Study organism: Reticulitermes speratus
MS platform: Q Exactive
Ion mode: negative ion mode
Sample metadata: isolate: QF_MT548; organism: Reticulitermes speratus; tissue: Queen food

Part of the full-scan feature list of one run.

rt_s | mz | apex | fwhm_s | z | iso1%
235 | 496.7930 | 7.6e4 | 7 | 1 | 42
235 | 525.8112 | 7.0e4 | 18 | - | -
235 | 455.8047 | 6.7e4 | 10 | - | -
235 | 338.8758 | 5.8e4 | 7 | - | -
235 | 379.8661 | 5.7e4 | 7 | 1 | 22
235 | 351.8697 | 5.2e4 | 11 | - | -
235 | 346.8656 | 3.6e4 | 10 | - | -
235 | 304.8715 | 2.3e4 | 10 | - | -
235 | 278.8544 | 2.1e4 | 11 | - | -
235 | 369.8456 | 1.8e4 | 16 | - | -
235 | 453.8089 | 1.7e4 | 12 | - | -
235 | 246.8648 | 1.3e4 | 48 | - | -
235 | 521.8162 | 1.3e4 | 31 | - | -
235 | 366.8716 | 1.2e4 | 40 | - | -
235 | 453.8416 | 8.8e3 | 31 | - | -
239 | 304.9090 | 1.4e4 | 22 | - | -
241 | 591.7660 | 8.1e3 | 14 | - | -
249 | 507.8015 | 6.6e4 | 8 | - | -
249 | 356.8327 | 6.2e4 | 201 | - | -
249 | 496.7927 | 6.1e4 | 8 | - | -
249 | 416.8494 | 4.9e4 | 8 | - | -
249 | 502.7828 | 4.6e4 | 8 | - | -
249 | 295.9067 | 4.4e4 | 316 | - | -
249 | 455.8047 | 3.7e4 | 10 | - | -
249 | 557.8367 | 2.8e4 | 11 | - | -
249 | 478.8199 | 2.4e4 | 21 | - | -
249 | 391.8732 | 2.3e4 | 6 | - | -
249 | 274.8603 | 2.3e4 | 8 | - | -
249 | 441.7890 | 2.2e4 | 6 | - | -
249 | 611.7209 | 2.0e4 | 13 | - | -
249 | 499.7892 | 1.9e4 | 10 | - | -
249 | 584.7498 | 1.1e4 | 30 | - | -
249 | 428.8293 | 1.1e4 | 20 | - | -
249 | 354.8370 | 9.2e3 | 113 | - | -
249 | 324.8604 | 8.6e3 | 54 | - | -
251 | 494.8239 | 9.7e3 | 115 | - | -
251 | 249.1505 | 8.9e3 | 108 | - | -
251 | 583.7489 | 8.8e3 | 19 | - | -
251 | 342.1196 | 8.4e3 | 52 | - | -
256 | 469.8336 | 2.0e4 | 52 | - | -
256 | 306.9390 | 1.9e4 | 224 | - | -
256 | 266.9532 | 1.6e4 | 208 | - | -
258 | 451.8463 | 8.4e3 | 59 | - | -
260 | 327.8788 | 2.3e4 | 275 | - | -
260 | 552.7817 | 1.1e4 | 20 | - | -
263 | 475.9894 | 9.0e3 | 31 | - | -
267 | 304.9089 | 1.5e4 | 15 | - | -
274 | 350.8599 | 7.8e4 | 14 | - | -
274 | 511.7952 | 7.1e4 | 10 | 1 | 18
274 | 338.8756 | 3.8e4 | 14 | 1 | 25
274 | 496.7922 | 3.2e4 | 14 | - | -
274 | 424.8206 | 2.8e4 | 171 | - | -
274 | 515.7915 | 1.8e4 | 8 | - | -
274 | 309.9225 | 1.3e4 | 57 | - | -
274 | 369.8797 | 1.1e4 | 24 | - | -
274 | 467.8385 | 1.1e4 | 90 | - | -
274 | 377.8624 | 1.1e4 | 13 | - | -
274 | 241.9472 | 1.0e4 | 47 | - | -
274 | 506.7840 | 9.7e3 | 13 | - | -
274 | 591.7662 | 8.9e3 | 19 | - | -
274 | 364.9123 | 8.7e3 | 19 | - | -
274 | 328.9860 | 8.4e3 | 100 | - | -
276 | 529.8056 | 6.8e4 | 12 | - | -
276 | 465.7894 | 2.9e4 | 15 | - | -
276 | 705.3331 | 1.8e4 | 12 | 1 | 71
276 | 304.8715 | 1.5e4 | 15 | - | -
276 | 354.8598 | 1.1e4 | 19 | - | -
276 | 475.8122 | 1.0e4 | 39 | - | -
276 | 522.7796 | 9.2e3 | 88 | - | -
276 | 451.7943 | 8.1e3 | 26 | - | -
288 | 658.7182 | 5.1e4 | 20 | - | -
288 | 378.7807 | 4.7e4 | 10 | - | -
288 | 455.8047 | 2.4e4 | 12 | - | -
288 | 615.7161 | 2.0e4 | 24 | - | -
289 | 361.0124 | 1.1e4 | 150 | - | -
289 | 496.1602 | 1.0e4 | 16 | - | -
291 | 276.9083 | 1.1e4 | 30 | - | -
291 | 276.8980 | 1.1e4 | 216 | - | -
291 | 396.8397 | 9.6e3 | 21 | - | -
293 | 494.8243 | 8.5e3 | 23 | - | -
293 | 302.9002 | 8.4e3 | 11 | - | -
294 | 466.8193 | 5.2e4 | 12 | - | -
294 | 482.7928 | 5.0e4 | 7 | - | -
294 | 340.8377 | 3.3e4 | 7 | - | -
294 | 386.8435 | 3.3e4 | 11 | - | -
294 | 308.8655 | 2.5e4 | 19 | - | -
294 | 326.8316 | 2.4e4 | 9 | - | -
294 | 304.9091 | 2.1e4 | 36 | - | -
294 | 424.8357 | 2.1e4 | 7 | - | -
294 | 350.9138 | 1.5e4 | 11 | - | -
294 | 250.9087 | 1.4e4 | 58 | - | -
294 | 583.7493 | 1.2e4 | 36 | - | -
294 | 408.8253 | 1.0e4 | 11 | - | -
294 | 342.8168 | 9.6e3 | 37 | - | -
294 | 339.8400 | 8.5e3 | 35 | - | -
294 | 567.7752 | 8.4e3 | 33 | - | -
296 | 271.9306 | 8.4e3 | 171 | - | -
300 | 293.1775 | 1.4e4 | 9 | - | -
300 | 496.9889 | 8.1e3 | 20 | - | -
302 | 291.8852 | 3.0e4 | 423 | - | -
304 | 291.8664 | 1.0e4 | 42 | - | -
304 | 405.8665 | 1.0e4 | 115 | - | -
305 | 519.7830 | 8.6e3 | 32 | - | -
305 | 549.7835 | 8.4e3 | 10 | - | -
309 | 475.8124 | 1.1e4 | 18 | - | -
309 | 552.7811 | 9.9e3 | 56 | - | -
309 | 286.9105 | 9.1e3 | 23 | - | -
312 | 391.8899 | 2.3e4 | 424 | - | -
312 | 342.1194 | 8.7e3 | 60 | - | -
312 | 378.9100 | 8.7e3 | 197 | - | -
312 | 257.9604 | 8.2e3 | 81 | - | -
314 | 517.8353 | 9.7e3 | 46 | - | -
314 | 374.9916 | 8.5e3 | 180 | - | -
316 | 335.9260 | 8.6e3 | 38 | - | -
318 | 343.8951 | 8.3e3 | 18 | - | -
320 | 390.8728 | 9.7e4 | 7 | 1 | 24
320 | 502.7826 | 7.6e4 | 11 | - | -
320 | 465.7897 | 7.4e4 | 7 | - | -
320 | 507.8015 | 7.2e4 | 7 | 1 | 27
320 | 395.7830 | 5.7e4 | 15 | - | -
320 | 455.8049 | 5.0e4 | 13 | - | -
320 | 496.7925 | 4.9e4 | 7 | - | -
320 | 353.8578 | 4.9e4 | 7 | - | -
320 | 432.8228 | 4.1e4 | 15 | - | -
320 | 338.8758 | 3.9e4 | 7 | - | -
320 | 379.8670 | 3.1e4 | 7 | - | -
320 | 525.8121 | 2.4e4 | 9 | - | -
320 | 378.7807 | 1.9e4 | 15 | - | -
320 | 337.9182 | 1.4e4 | 28 | - | -
320 | 479.8055 | 1.3e4 | 24 | - | -
320 | 591.7655 | 1.2e4 | 52 | - | -
320 | 367.9092 | 1.1e4 | 38 | - | -
320 | 364.9123 | 1.0e4 | 9 | - | -
320 | 534.7861 | 1.0e4 | 72 | - | -
320 | 324.8601 | 1.0e4 | 59 | - | -
320 | 584.7496 | 9.9e3 | 24 | - | -
320 | 363.9578 | 9.7e3 | 30 | - | -
320 | 428.8289 | 9.4e3 | 32 | - | -
320 | 453.8091 | 9.3e3 | 67 | - | -
320 | 504.7646 | 9.0e3 | 18 | - | -
320 | 506.7848 | 8.8e3 | 54 | - | -
320 | 466.8363 | 8.4e3 | 122 | - | -
320 | 461.8083 | 8.4e3 | 23 | - | -
321 | 407.8639 | 2.6e4 | 503 | - | -
321 | 508.7820 | 1.2e4 | 32 | - | -
325 | 390.8403 | 8.8e3 | 89 | - | -
327 | 492.8086 | 8.6e3 | 43 | - | -
331 | 308.9371 | 2.1e4 | 417 | - | -
331 | 398.8412 | 8.3e3 | 69 | - | -
332 | 349.9069 | 1.5e4 | 24 | - | -
332 | 541.7490 | 8.7e3 | 57 | - | -
334 | 421.8416 | 1.3e4 | 46 | - | -
334 | 493.8228 | 1.1e4 | 37 | - | -
334 | 425.8659 | 9.0e3 | 85 | - | -
336 | 280.9420 | 1.9e4 | 244 | - | -
336 | 567.7760 | 8.9e3 | 16 | - | -
337 | 469.7829 | 7.8e4 | 7 | - | -
337 | 660.7138 | 4.0e4 | 9 | - | -
337 | 324.9101 | 3.3e4 | 20 | - | -
337 | 385.8355 | 2.9e4 | 188 | - | -
337 | 369.8625 | 2.4e4 | 9 | - | -
337 | 221.0251 | 2.3e4 | 26 | - | -
337 | 230.9566 | 2.1e4 | 227 | - | -
337 | 419.9875 | 1.9e4 | 7 | - | -
337 | 283.9145 | 1.7e4 | 9 | - | -
337 | 364.8759 | 1.7e4 | 13 | - | -
337 | 321.9070 | 1.6e4 | 21 | - | -
337 | 325.8454 | 1.6e4 | 5 | - | -
337 | 299.8834 | 1.5e4 | 13 | - | -
337 | 395.7824 | 1.5e4 | 9 | - | -
337 | 465.8225 | 1.5e4 | 13 | - | -
337 | 346.8658 | 1.4e4 | 28 | - | -
337 | 550.8023 | 1.3e4 | 55 | - | -
337 | 399.8876 | 1.2e4 | 30 | - | -
339 | 278.9039 | 7.9e4 | 235 | - | -
339 | 366.8890 | 1.4e4 | 76 | - | -
339 | 396.8399 | 9.7e3 | 37 | - | -
341 | 339.8298 | 1.2e4 | 16 | - | -
341 | 475.7820 | 8.6e3 | 35 | - | -
344 | 483.7965 | 8.4e3 | 16 | - | -
345 | 313.2401 | 9.6e3 | 37 | - | -
345 | 518.8344 | 8.2e3 | 19 | - | -
348 | 313.0558 | 1.0e4 | 88 | - | -
348 | 508.8012 | 9.2e3 | 13 | - | -
348 | 467.7884 | 8.7e3 | 24 | - | -
348 | 515.7921 | 8.4e3 | 19 | - | -
352 | 405.8503 | 9.8e3 | 108 | - | -
352 | 258.9602 | 8.8e3 | 99 | - | -
354 | 304.9089 | 1.5e4 | 21 | - | -
355 | 257.9553 | 1.4e4 | 23 | - | -
356 | 502.7645 | 8.6e3 | 118 | - | -
358 | 395.8668 | 9.2e3 | 107 | - | -
362 | 411.0806 | 1.3e4 | 9 | - | -
362 | 333.1369 | 1.2e4 | 11 | - | -
364 | 310.8589 | 1.9e4 | 162 | - | -
364 | 417.8572 | 1.5e4 | 18 | - | -
364 | 445.8343 | 9.2e3 | 41 | - | -
366 | 390.8406 | 8.2e3 | 25 | - | -
376 | 335.8928 | 3.3e4 | 406 | - | -
376 | 346.8917 | 2.5e4 | 221 | - | -
376 | 550.7600 | 1.0e4 | 129 | - | -
376 | 242.9767 | 9.7e3 | 146 | - | -
376 | 508.8009 | 9.1e3 | 19 | - | -
376 | 247.1714 | 8.3e3 | 10 | - | -
376 | 374.8977 | 8.3e3 | 36 | - | -
376 | 302.9000 | 8.2e3 | 29 | - | -
383 | 521.2177 | 1.2e4 | 61 | - | -
385 | 475.9896 | 8.1e3 | 100 | - | -
388 | 423.8385 | 9.2e3 | 18 | - | -
393 | 583.7489 | 8.6e3 | 71 | - | -
396 | 487.8135 | 8.5e3 | 11 | - | -
396 | 519.7823 | 8.4e3 | 13 | - | -
397 | 290.8554 | 8.3e4 | 7 | - | -
397 | 505.8053 | 8.0e4 | 7 | - | -
397 | 366.8717 | 7.3e4 | 7 | - | -
397 | 494.7943 | 7.0e4 | 7 | - | -
397 | 416.8490 | 6.3e4 | 7 | - | -
397 | 432.8231 | 6.0e4 | 7 | - | -
397 | 278.8545 | 5.9e4 | 9 | - | -
397 | 299.9199 | 5.8e4 | 7 | - | -
397 | 274.8603 | 5.8e4 | 7 | - | -
397 | 246.8648 | 5.6e4 | 15 | - | -
397 | 360.8833 | 5.2e4 | 9 | - | -
397 | 361.8919 | 4.5e4 | 7 | - | -
397 | 506.7817 | 4.2e4 | 8 | - | -
397 | 377.8633 | 4.1e4 | 15 | - | -
397 | 262.8598 | 4.0e4 | 7 | - | -
397 | 239.9502 | 3.9e4 | 21 | - | -
397 | 475.8116 | 3.9e4 | 15 | - | -
397 | 266.9696 | 3.6e4 | 7 | - | -
397 | 355.8636 | 2.9e4 | 11 | - | -
397 | 336.8809 | 2.8e4 | 7 | - | -
397 | 334.8816 | 2.6e4 | 7 | - | -
397 | 383.8581 | 2.4e4 | 15 | - | -
397 | 568.7746 | 2.4e4 | 9 | - | -
397 | 478.8205 | 2.3e4 | 7 | - | -
397 | 378.7806 | 2.3e4 | 11 | - | -
397 | 369.8459 | 2.3e4 | 7 | - | -
397 | 344.8671 | 2.1e4 | 7 | - | -
397 | 339.8603 | 2.0e4 | 7 | - | -
397 | 428.8294 | 2.0e4 | 13 | - | -
397 | 380.8878 | 1.8e4 | 9 | - | -
397 | 493.8228 | 1.7e4 | 22 | - | -
397 | 485.8421 | 1.5e4 | 7 | - | -
397 | 314.8525 | 1.4e4 | 7 | - | -
397 | 434.8221 | 1.4e4 | 54 | - | -
397 | 317.9187 | 1.2e4 | 11 | - | -
397 | 430.8281 | 1.2e4 | 13 | - | -
397 | 434.8957 | 1.2e4 | 27 | - | -
397 | 451.7949 | 1.2e4 | 11 | - | -
397 | 450.8695 | 1.1e4 | 9 | - | -
397 | 354.8370 | 1.1e4 | 27 | - | -
397 | 442.1687 | 1.0e4 | 23 | - | -
397 | 335.9262 | 9.8e3 | 72 | - | -
397 | 487.7927 | 8.9e3 | 32 | - | -
397 | 541.7487 | 8.9e3 | 53 | - | -
399 | 308.8657 | 2.0e4 | 19 | - | -
399 | 378.9831 | 1.1e4 | 24 | - | -
402 | 336.9325 | 1.7e4 | 247 | - | -
405 | 491.8271 | 1.0e4 | 251 | - | -
405 | 391.8544 | 8.6e3 | 66 | - | -
409 | 248.9229 | 1.3e4 | 16 | - | -
409 | 418.8478 | 1.0e4 | 92 | - | -
412 | 552.7817 | 8.6e3 | 33 | - | -
418 | 304.9090 | 1.6e4 | 33 | - | -
418 | 475.8521 | 8.1e3 | 75 | - | -
426 | 541.7486 | 1.0e4 | 79 | - | -
432 | 521.8151 | 9.0e3 | 31 | - | -
434 | 485.8426 | 8.4e3 | 86 | - | -
434 | 419.8570 | 8.1e3 | 14 | - | -
440 | 382.0021 | 1.2e4 | 12 | - | -
442 | 466.8361 | 8.7e3 | 25 | - | -
448 | 535.8091 | 8.9e3 | 61 | - | -
450 | 502.7647 | 1.1e4 | 49 | - | -
450 | 395.1320 | 9.1e3 | 16 | - | -
453 | 350.8696 | 9.3e3 | 14 | - | -
454 | 304.9165 | 5.3e4 | 909 | - | -
454 | 363.8938 | 1.4e4 | 51 | - | -
454 | 408.8626 | 9.1e3 | 112 | - | -
456 | 314.8526 | 8.2e3 | 51 | - | -
460 | 315.2556 | 3.1e4 | 11 | - | -
466 | 258.9602 | 8.8e3 | 78 | - | -
466 | 496.9881 | 8.2e3 | 46 | - | -
466 | 434.8699 | 8.2e3 | 20 | - | -
472 | 440.8890 | 8.1e3 | 67 | - | -
473 | 515.7911 | 1.2e4 | 19 | - | -
473 | 346.8658 | 1.0e4 | 25 | - | -
473 | 522.7793 | 8.9e3 | 143 | - | -
475 | 279.1648 | 2.2e4 | 9 | - | -
477 | 395.1321 | 1.9e4 | 23 | - | -
477 | 304.9090 | 1.5e4 | 16 | - | -
477 | 457.1018 | 1.3e4 | 35 | - | -
479 | 361.0124 | 9.7e3 | 30 | - | -
483 | 372.9033 | 1.2e4 | 22 | - | -
483 | 325.8457 | 8.6e3 | 56 | - | -
483 | 464.8241 | 8.2e3 | 38 | - | -
483 | 494.8258 | 8.1e3 | 102 | - | -
484 | 519.7822 | 8.4e3 | 46 | - | -
488 | 379.1582 | 1.9e4 | 25 | - | -
489 | 340.8616 | 1.4e4 | 10 | - | -
489 | 374.9915 | 8.3e3 | 65 | - | -
495 | 395.8668 | 8.2e3 | 114 | - | -
497 | 369.8719 | 8.7e3 | 94 | - | -
501 | 475.7815 | 1.1e4 | 26 | - | -
501 | 396.8399 | 8.6e3 | 24 | - | -
503 | 480.1733 | 8.8e3 | 34 | - | -
507 | 304.9091 | 1.7e4 | 21 | - | -
508 | 353.2023 | 7.0e4 | 9 | 1 | 20
508 | 476.8325 | 8.2e3 | 24 | - | -
510 | 470.8156 | 1.1e4 | 29 | - | -
515 | 535.8089 | 9.0e3 | 50 | - | -
515 | 573.7924 | 8.8e3 | 70 | - | -
521 | 518.8344 | 9.2e3 | 59 | - | -
521 | 463.8047 | 8.2e3 | 34 | - | -
523 | 250.1458 | 8.8e4 | 18 | 1 | 19
523 | 417.2884 | 1.1e4 | 44 | - | -
524 | 511.7951 | 9.5e4 | 8 | 1 | 34
524 | 529.8055 | 7.4e4 | 8 | - | -
524 | 507.8016 | 7.0e4 | 8 | 1 | 30
524 | 502.7828 | 2.6e4 | 15 | - | -
524 | 379.8668 | 2.5e4 | 8 | - | -
524 | 496.7919 | 2.5e4 | 12 | - | -
524 | 494.7920 | 1.9e4 | 18 | - | -
524 | 346.8657 | 1.1e4 | 12 | - | -
524 | 378.7805 | 1.1e4 | 29 | - | -
524 | 493.8228 | 1.1e4 | 34 | - | -
524 | 485.8426 | 8.9e3 | 51 | - | -
524 | 572.7726 | 8.5e3 | 41 | - | -
527 | 408.8459 | 1.3e4 | 59 | - | -
527 | 337.8897 | 9.4e3 | 99 | - | -
527 | 258.9602 | 9.3e3 | 33 | - | -
529 | 405.8666 | 9.8e3 | 220 | - | -
532 | 595.2927 | 2.6e4 | 10 | - | -
532 | 619.2929 | 2.6e4 | 11 | 1 | 38
536 | 397.2287 | 2.6e4 | 10 | - | -
539 | 482.7926 | 3.8e4 | 7 | - | -
539 | 453.7896 | 2.3e4 | 9 | - | -
539 | 308.8659 | 2.3e4 | 16 | 1 | 29
539 | 326.8316 | 1.9e4 | 18 | - | -
539 | 582.7494 | 1.6e4 | 14 | - | -
539 | 550.7814 | 1.5e4 | 14 | - | -
539 | 556.7990 | 1.3e4 | 78 | - | -
539 | 540.8258 | 9.7e3 | 22 | - | -
539 | 471.1172 | 8.7e3 | 22 | - | -
539 | 618.7695 | 8.4e3 | 15 | - | -
539 | 350.8697 | 8.3e3 | 50 | - | -
539 | 434.8710 | 8.2e3 | 41 | - | -
543 | 648.9185 | 1.5e4 | 25 | - | -
543 | 473.8390 | 1.0e4 | 11 | - | -
543 | 378.7807 | 9.9e3 | 8 | - | -
543 | 742.9065 | 9.5e3 | 46 | - | -
543 | 445.8340 | 9.2e3 | 113 | - | -
543 | 342.8374 | 8.6e3 | 64 | - | -
543 | 381.8609 | 8.2e3 | 20 | - | -
545 | 507.8014 | 5.7e4 | 8 | - | -
545 | 496.7925 | 3.5e4 | 10 | - | -
545 | 467.7880 | 3.5e4 | 8 | - | -
545 | 509.8005 | 3.0e4 | 8 | - | -
545 | 351.8696 | 2.9e4 | 8 | - | -
545 | 525.8106 | 1.9e4 | 13 | - | -
545 | 346.8660 | 1.6e4 | 11 | - | -
545 | 391.8732 | 1.3e4 | 13 | - | -
545 | 366.8713 | 9.5e3 | 51 | - | -
545 | 503.7858 | 9.4e3 | 11 | - | -
545 | 483.7960 | 9.4e3 | 18 | - | -
545 | 335.9263 | 8.6e3 | 17 | - | -
550 | 418.8479 | 8.1e3 | 19 | - | -
556 | 408.8250 | 1.1e4 | 41 | - | -
559 | 258.9841 | 8.4e3 | 223 | - | -
559 | 554.7784 | 8.3e3 | 6 | - | -
562 | 341.1159 | 6.3e4 | 13 | - | -
562 | 341.0507 | 5.8e4 | 30 | - | -
562 | 275.9074 | 4.3e4 | 1028 | - | -
562 | 229.8747 | 3.6e4 | 7 | - | -
562 | 450.8460 | 3.3e4 | 7 | - | -
562 | 456.8640 | 3.3e4 | 7 | - | -
562 | 474.8373 | 3.1e4 | 7 | - | -
562 | 551.7828 | 3.0e4 | 10 | - | -
562 | 589.7664 | 2.9e4 | 10 | - | -
562 | 353.8980 | 2.8e4 | 7 | - | -
562 | 475.8139 | 2.8e4 | 8 | - | -
562 | 289.8870 | 2.4e4 | 16 | - | -
562 | 315.8517 | 2.2e4 | 7 | - | -
562 | 230.9869 | 1.9e4 | 43 | - | -
569 | 298.2483 | 1.3e4 | 154 | - | -
569 | 475.7814 | 1.0e4 | 27 | - | -
570 | 475.9895 | 9.2e3 | 103 | - | -
572 | 366.9075 | 9.5e4 | 8 | - | -
572 | 465.7894 | 8.9e4 | 17 | - | -
572 | 232.9320 | 8.7e4 | 8 | 1 | 13
572 | 619.2930 | 7.1e4 | 9 | 1 | 40
572 | 379.8657 | 6.0e4 | 8 | - | -
572 | 346.8659 | 5.6e4 | 12 | - | -
572 | 320.8661 | 5.6e4 | 12 | - | -
572 | 494.7923 | 5.1e4 | 9 | - | -
572 | 363.8782 | 4.8e4 | 8 | - | -
572 | 338.8761 | 4.8e4 | 8 | 1 | 15
572 | 351.8697 | 4.6e4 | 8 | - | -
572 | 229.9379 | 3.8e4 | 8 | - | -
572 | 504.7840 | 3.4e4 | 8 | 1 | 31
